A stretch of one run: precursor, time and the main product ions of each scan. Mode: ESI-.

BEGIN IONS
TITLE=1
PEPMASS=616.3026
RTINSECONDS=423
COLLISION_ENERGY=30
279.233 100
498.202 94
END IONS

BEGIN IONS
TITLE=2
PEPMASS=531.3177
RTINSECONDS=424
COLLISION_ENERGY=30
178.884 100
281.248 87
531.317 25
END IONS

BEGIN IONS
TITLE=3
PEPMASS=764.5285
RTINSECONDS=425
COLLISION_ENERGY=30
533.213 28
561.665 30
563.653 100
565.649 33
764.523 41
END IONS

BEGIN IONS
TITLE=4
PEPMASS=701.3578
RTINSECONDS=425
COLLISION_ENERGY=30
173.046 60
177.020 8
215.060 12
351.071 27
701.358 100
END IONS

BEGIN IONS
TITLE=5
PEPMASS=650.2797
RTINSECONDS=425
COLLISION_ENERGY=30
100.932 100
111.053 13
130.944 74
END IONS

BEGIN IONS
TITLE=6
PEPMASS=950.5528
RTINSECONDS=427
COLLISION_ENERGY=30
152.995 20
431.221 100
END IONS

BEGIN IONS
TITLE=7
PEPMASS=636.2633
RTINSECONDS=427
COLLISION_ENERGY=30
116.928 100
578.281 4
END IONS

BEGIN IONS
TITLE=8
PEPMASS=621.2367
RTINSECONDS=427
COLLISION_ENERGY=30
474.207 17
486.210 44
489.233 36
501.232 100
516.180 35
518.234 50
533.260 17
545.223 44
563.465 11
577.250 31
END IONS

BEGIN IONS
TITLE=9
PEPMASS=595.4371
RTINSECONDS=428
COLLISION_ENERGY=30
152.996 100
171.006 4
223.001 15
241.012 47
279.233 100
279.336 4
315.049 44
333.060 4
END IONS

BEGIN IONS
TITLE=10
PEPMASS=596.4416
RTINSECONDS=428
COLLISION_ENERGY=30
152.996 100
153.999 11
171.005 5
223.001 17
224.006 4
241.012 37
242.016 12
259.023 3
279.233 38
280.237 77
315.048 21
316.051 14
333.063 3
END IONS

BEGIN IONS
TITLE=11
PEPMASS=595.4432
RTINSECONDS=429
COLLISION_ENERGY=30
152.996 100
171.006 4
223.001 14
241.012 41
259.023 4
279.233 94
279.329 3
315.049 38
333.060 3
END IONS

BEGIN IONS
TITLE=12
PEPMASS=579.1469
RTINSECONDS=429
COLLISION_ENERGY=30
125.023 9
134.976 4
148.992 9
152.986 8
164.986 26
182.995 6
206.998 9
225.007 100
243.019 8
279.233 15
299.044 17
END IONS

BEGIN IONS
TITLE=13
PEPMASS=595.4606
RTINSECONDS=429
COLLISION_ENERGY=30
152.996 100
171.006 5
223.001 17
241.012 39
259.023 4
279.233 97
279.335 5
315.049 37
333.059 3
END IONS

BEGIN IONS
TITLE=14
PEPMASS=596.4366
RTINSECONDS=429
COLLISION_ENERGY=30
152.995 100
153.999 12
223.002 15
224.005 3
241.012 34
242.015 8
279.233 30
280.237 70
315.050 26
316.053 12
333.060 3
596.431 4
END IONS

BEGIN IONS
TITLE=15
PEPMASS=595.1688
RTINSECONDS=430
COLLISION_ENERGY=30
152.996 100
171.006 4
223.002 18
241.012 38
259.023 4
279.233 93
315.049 40
333.061 4
END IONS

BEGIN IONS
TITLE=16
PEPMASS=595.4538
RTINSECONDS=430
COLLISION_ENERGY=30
152.995 100
171.006 4
223.001 18
241.012 40
259.024 3
279.233 100
279.333 4
315.049 38
END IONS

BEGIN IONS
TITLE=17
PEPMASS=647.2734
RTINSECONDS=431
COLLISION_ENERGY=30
579.286 100
END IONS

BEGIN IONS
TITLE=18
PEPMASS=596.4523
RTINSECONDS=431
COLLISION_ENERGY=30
152.995 100
153.999 10
171.006 4
223.002 16
224.004 6
241.012 36
242.016 10
279.233 41
280.237 74
315.050 26
316.052 12
END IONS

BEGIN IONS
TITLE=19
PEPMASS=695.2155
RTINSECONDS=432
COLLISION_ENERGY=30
262.941 54
324.948 92
340.962 52
516.160 58
525.169 61
695.212 100
END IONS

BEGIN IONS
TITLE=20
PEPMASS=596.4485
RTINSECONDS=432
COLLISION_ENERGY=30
152.996 100
153.070 4
154.000 16
171.006 5
223.002 12
224.007 4
241.013 31
242.016 11
279.234 40
280.236 72
315.049 31
316.054 14
END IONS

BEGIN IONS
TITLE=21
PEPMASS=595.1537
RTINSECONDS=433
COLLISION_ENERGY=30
152.995 100
171.007 4
223.001 16
241.012 38
259.023 3
279.233 89
279.337 5
315.049 39
333.061 3
END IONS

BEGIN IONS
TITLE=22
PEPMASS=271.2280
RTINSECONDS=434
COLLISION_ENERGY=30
225.222 100
END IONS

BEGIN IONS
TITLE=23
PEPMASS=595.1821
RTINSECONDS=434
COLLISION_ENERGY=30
152.996 100
171.007 3
223.001 18
241.012 40
259.022 3
279.233 97
279.335 5
315.049 39
333.059 3
END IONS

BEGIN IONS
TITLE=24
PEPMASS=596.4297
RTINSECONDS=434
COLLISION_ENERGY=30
152.996 100
153.068 4
153.999 14
171.007 4
223.001 14
224.005 6
241.012 32
242.015 9
259.022 3
279.233 36
280.236 63
315.048 23
316.052 14
END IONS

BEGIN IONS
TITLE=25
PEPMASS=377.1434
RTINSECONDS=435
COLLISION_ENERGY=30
100.934 15
116.928 100
END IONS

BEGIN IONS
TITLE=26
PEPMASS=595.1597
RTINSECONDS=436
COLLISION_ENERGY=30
152.996 100
171.006 4
223.001 16
241.012 40
259.023 3
279.233 99
315.049 42
333.060 4
END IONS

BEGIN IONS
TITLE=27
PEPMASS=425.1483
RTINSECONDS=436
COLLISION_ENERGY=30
141.070 48
201.022 100
END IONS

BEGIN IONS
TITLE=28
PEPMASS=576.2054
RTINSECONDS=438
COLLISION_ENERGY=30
100.934 17
148.909 11
152.995 15
164.906 27
171.005 46
172.957 16
173.904 11
205.933 9
206.915 29
236.927 41
280.235 20
402.243 59
452.171 14
466.147 16
467.155 41
468.163 56
485.165 100
510.174 15
540.190 41
558.192 49
576.208 51
END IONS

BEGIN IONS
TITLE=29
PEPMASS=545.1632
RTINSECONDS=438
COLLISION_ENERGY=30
110.985 8
116.929 6
151.018 6
152.995 14
154.945 8
162.889 9
163.896 12
164.905 47
164.998 7
167.011 20
171.007 15
178.884 31
178.921 9
180.900 8
193.908 67
194.916 16
206.917 6
210.911 17
249.937 7
250.944 12
252.919 13
266.935 12
267.945 15
277.217 7
377.148 8
403.245 7
423.105 5
477.282 100
509.142 9
527.152 9
545.165 15
END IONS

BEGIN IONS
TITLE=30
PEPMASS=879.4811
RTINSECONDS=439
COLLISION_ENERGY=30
152.996 32
277.217 12
433.237 100
445.238 27
END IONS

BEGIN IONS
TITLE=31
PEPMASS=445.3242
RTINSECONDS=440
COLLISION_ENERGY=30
185.022 3
277.218 100
END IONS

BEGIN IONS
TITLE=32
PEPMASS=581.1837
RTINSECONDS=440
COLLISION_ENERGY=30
100.932 9
116.927 6
152.995 13
163.896 6
164.904 12
171.005 15
172.955 13
178.885 11
179.891 7
180.899 6
188.904 5
196.894 6
205.908 18
206.917 17
220.932 17
227.004 6
232.929 12
234.910 6
235.918 9
236.926 63
262.943 9
270.930 9
276.957 10
277.217 100
278.936 12
292.952 15
301.043 5
310.965 14
407.379 6
445.236 21
473.141 11
490.145 8
513.222 5
533.166 7
545.162 7
581.184 40
END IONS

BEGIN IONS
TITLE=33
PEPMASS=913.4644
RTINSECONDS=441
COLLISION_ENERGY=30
277.153 4
277.217 61
445.236 100
481.259 5
913.463 52
END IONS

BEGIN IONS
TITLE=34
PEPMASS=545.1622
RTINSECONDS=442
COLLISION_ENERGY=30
100.933 7
110.985 18
116.928 8
150.979 7
151.016 11
152.996 9
162.889 9
163.897 15
164.905 92
164.995 19
167.011 32
177.912 14
178.884 77
178.920 28
180.900 9
193.908 100
194.915 57
196.894 11
204.936 8
206.915 13
210.911 30
235.918 9
236.925 11
248.926 8
249.934 23
250.942 35
252.922 13
266.936 25
267.945 20
277.217 15
377.142 9
477.285 9
497.139 7
509.140 10
527.151 17
545.162 28
END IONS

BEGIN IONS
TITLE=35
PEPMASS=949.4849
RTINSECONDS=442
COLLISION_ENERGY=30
245.042 17
253.218 15
445.239 8
481.258 100
949.486 23
END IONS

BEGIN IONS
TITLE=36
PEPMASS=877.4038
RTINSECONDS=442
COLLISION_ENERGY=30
173.045 47
179.035 16
335.076 28
481.257 4
541.319 100
697.359 7
715.373 67
877.404 54
END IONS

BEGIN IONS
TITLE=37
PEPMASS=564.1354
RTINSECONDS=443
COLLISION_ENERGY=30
111.926 5
163.897 24
164.904 17
167.012 7
177.912 14
193.908 100
212.883 7
231.923 8
235.918 14
249.937 10
277.218 8
279.233 56
291.946 11
481.255 5
504.311 7
528.159 43
END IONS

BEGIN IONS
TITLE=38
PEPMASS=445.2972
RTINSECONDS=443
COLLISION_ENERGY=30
277.218 100
END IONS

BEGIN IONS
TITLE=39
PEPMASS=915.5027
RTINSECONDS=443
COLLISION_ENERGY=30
152.995 3
245.043 16
253.217 10
445.236 4
446.238 4
447.238 3
481.258 100
END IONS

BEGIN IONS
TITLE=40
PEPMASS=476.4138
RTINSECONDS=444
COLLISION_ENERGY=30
152.995 95
171.006 100
402.242 27
476.409 7
END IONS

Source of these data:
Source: Ipomoea batatas
MS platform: Shimadzu LCMS-9030
Material: leaves
Strain: Jane
Method: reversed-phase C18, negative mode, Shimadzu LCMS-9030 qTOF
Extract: 80% methanol
Run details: number: 1; sample source: leaves Biological Replication
Dataset: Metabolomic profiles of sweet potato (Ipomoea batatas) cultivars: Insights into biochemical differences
